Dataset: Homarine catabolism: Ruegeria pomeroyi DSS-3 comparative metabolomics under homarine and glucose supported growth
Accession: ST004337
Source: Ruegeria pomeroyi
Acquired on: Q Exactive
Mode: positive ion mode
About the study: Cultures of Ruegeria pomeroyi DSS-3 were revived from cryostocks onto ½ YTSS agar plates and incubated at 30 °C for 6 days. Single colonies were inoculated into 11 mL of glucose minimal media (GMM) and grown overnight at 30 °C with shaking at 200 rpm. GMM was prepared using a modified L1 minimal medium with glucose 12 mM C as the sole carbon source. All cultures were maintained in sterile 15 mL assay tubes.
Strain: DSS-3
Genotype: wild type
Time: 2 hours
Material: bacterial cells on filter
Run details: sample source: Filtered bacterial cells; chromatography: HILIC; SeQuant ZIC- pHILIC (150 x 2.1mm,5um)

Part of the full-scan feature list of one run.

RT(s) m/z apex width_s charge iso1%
677 114.0917 2.8e5 240 - -
678 149.0234 3.7e5 798 - -
678 354.0588 2.9e5 15 - -
679 686.0989 2.1e5 18 1 29
680 664.1166 1.7e6 14 1 24
687 123.0555 2.6e5 20 - -
689 83.0610 2.1e6 19 - -
689 221.1132 3.7e5 12 - -
689 339.0774 2.6e5 27 - -
690 361.0593 1.9e5 30 - -
691 308.0910 2.2e6 14 1 14
691 192.0243 6.1e5 33 - -
691 226.0378 6.0e5 29 - -
691 317.0953 2.0e5 12 - -
692 233.1132 1.1e6 12 1 13
693 330.0730 6.3e5 13 1 8
695 213.0986 4.1e5 21 - -
698 170.0424 8.2e5 24 - -
698 118.0654 5.3e5 83 - -
698 175.0713 4.3e5 11 - -
698 125.0712 3.7e5 17 - -
699 194.0846 3.6e5 22 - -
700 85.0290 6.1e5 17 - -
700 317.0830 5.1e5 21 - -
700 189.0870 4.3e5 15 - -
700 147.5933 2.9e5 16 - -
700 148.5298 2.7e5 15 - -
700 252.0830 2.2e5 20 - -
701 212.0951 4.9e6 22 - -
701 149.0576 1.2e6 17 - -
701 295.1135 8.1e5 19 - -
701 131.0340 6.9e5 17 - -
701 106.0503 3.2e5 16 - -
701 85.0420 2.3e5 13 - -
701 333.0605 2.2e5 15 - -
702 148.0604 3.1e8 16 1 6
702 130.0500 6.6e7 17 1 5
702 84.0450 4.0e7 16 1 5
702 171.0764 5.4e6 16 1 8
702 80.0501 6.0e5 16 - -
